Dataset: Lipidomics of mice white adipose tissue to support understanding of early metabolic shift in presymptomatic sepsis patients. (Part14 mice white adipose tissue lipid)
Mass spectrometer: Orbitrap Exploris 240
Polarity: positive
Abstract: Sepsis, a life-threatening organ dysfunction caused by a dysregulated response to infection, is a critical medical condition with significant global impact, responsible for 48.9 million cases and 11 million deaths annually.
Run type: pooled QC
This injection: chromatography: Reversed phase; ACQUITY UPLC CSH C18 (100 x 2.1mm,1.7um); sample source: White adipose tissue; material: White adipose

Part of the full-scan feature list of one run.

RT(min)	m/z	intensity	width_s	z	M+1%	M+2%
12.61	728.558	1.3e6	13	-	-	-
12.61	818.212	1.3e6	12	1	51	-
12.61	285.010	1.2e6	12	-	-	-
12.61	878.277	8.3e5	12	1	70	-
12.61	223.078	7.6e5	12	-	-	-
12.61	918.312	7.5e5	10	-	-	-
12.61	877.273	6.9e5	12	-	-	-
12.61	832.241	6.7e5	14	-	-	-
12.61	223.328	6.3e5	10	-	-	-
12.62	1102.266	5.2e6	12	-	-	-
12.62	815.213	5.0e6	12	1	72	-
12.62	893.183	3.6e6	11	-	-	-
12.62	355.070	3.4e6	12	1	35	-
12.62	894.181	3.3e6	12	1	43	19
12.62	1072.235	3.0e6	11	-	-	-
12.62	299.062	2.4e6	14	-	-	-
12.62	1104.263	2.1e6	12	1	60	-
12.62	941.284	2.0e6	11	-	-	-
12.62	359.028	1.9e6	12	1	36	-
12.62	919.310	1.6e6	12	-	-	-
12.62	907.313	1.0e6	7	1	66	-
12.62	225.043	9.2e5	8	-	-	-
12.62	745.263	8.9e5	9	-	-	-
12.62	1028.177	8.9e5	14	1	89	-
12.62	308.026	8.2e5	9	-	-	-
12.62	943.303	6.8e5	10	-	-	-
12.62	833.244	6.0e5	12	-	-	-
12.62	1031.170	5.7e5	10	-	-	-
12.63	1100.266	5.3e6	12	-	-	-
12.63	415.037	7.1e5	12	-	-	-
12.63	635.544	6.6e5	8	-	-	-
12.63	954.356	6.6e5	9	-	-	-
12.65	202.078	8.1e6	11	1	13	-
12.66	1101.267	6.1e6	12	-	-	-
12.66	899.294	5.5e6	12	1	31	10
12.66	892.183	4.3e6	12	-	-	-
12.66	1103.265	3.8e6	12	-	-	-
12.66	812.672	2.9e6	12	1	34	-
12.66	791.625	1.7e6	14	-	-	-
12.66	203.086	1.6e6	13	-	-	-
12.66	892.150	1.5e6	12	1	81	68
12.66	1086.247	1.0e6	14	1	100	-
12.66	729.564	7.7e5	12	-	-	-
12.66	357.067	7.0e5	10	-	-	-
12.66	1030.173	6.9e5	13	-	-	-
12.66	1065.136	5.7e5	11	-	-	-
12.66	223.578	5.7e5	11	-	-	-
12.67	817.213	2.6e6	10	-	-	-
12.67	1073.239	2.5e6	12	1	92	61
12.67	925.326	2.1e6	9	1	36	-
12.67	906.314	1.1e6	10	-	-	-
12.67	634.541	8.7e5	11	-	-	-
12.67	429.089	8.0e5	12	-	-	-
12.67	1089.251	6.8e5	15	1	57	-
12.69	810.597	1.5e6	14	1	44	-
12.70	792.629	5.9e5	6	-	-	-
12.72	964.301	5.8e6	11	1	85	92
12.73	785.654	1.8e6	14	1	60	15
12.74	937.271	1.4e6	5	-	-	-
12.74	936.270	1.3e6	7	-	-	-
12.75	969.303	7.6e5	11	-	-	-
12.81	662.484	5.6e5	12	-	-	-
12.82	1010.253	1.6e6	13	-	-	-
12.82	684.556	6.7e5	10	-	-	-
12.82	686.572	6.4e5	13	-	-	-
12.84	1046.295	1.2e6	12	-	-	-
12.84	677.454	1.1e6	12	1	49	-
12.85	656.525	2.5e6	12	1	45	14
12.86	990.186	1.4e6	11	-	-	-
12.86	846.310	8.8e5	10	1	79	-
12.87	661.481	1.1e6	12	-	-	-
12.88	660.556	1.8e6	17	-	-	-
12.91	949.199	8.2e5	19	-	-	-
12.92	661.559	1.0e6	16	1	26	-
12.92	638.572	8.6e5	11	-	-	-
12.93	665.511	8.0e5	14	1	38	-
12.94	951.200	6.2e5	16	1	58	49
12.96	631.470	2.5e6	10	1	46	15
12.96	796.585	1.7e6	14	-	-	-
12.97	615.496	4.9e6	10	1	39	-
12.97	950.201	6.3e5	22	-	-	-
12.97	652.588	5.8e5	10	1	48	-
12.99	668.263	2.3e6	10	1	68	38
12.99	797.588	9.5e5	12	-	-	-
13.00	1078.268	5.9e5	10	-	-	-
13.00	1133.333	5.7e5	8	1	89	-
13.01	1223.250	7.4e5	31	-	-	-
13.05	566.551	9.0e5	8	1	44	-
13.08	1005.167	4.2e6	6	1	88	93
13.08	991.184	3.8e6	6	1	75	38
13.09	1026.283	7.9e6	6	1	101	84
13.09	967.211	4.6e6	6	-	-	-
13.09	990.189	3.2e6	6	-	-	-
13.09	1010.326	2.0e6	10	1	80	61
13.09	1011.252	1.8e6	6	-	-	-
13.09	838.633	8.7e5	10	1	62	-
13.10	1072.235	4.5e6	5	1	104	92
13.10	970.208	3.2e6	8	1	59	37
13.10	676.552	9.1e5	6	1	50	-
13.10	708.512	8.5e5	6	-	-	-
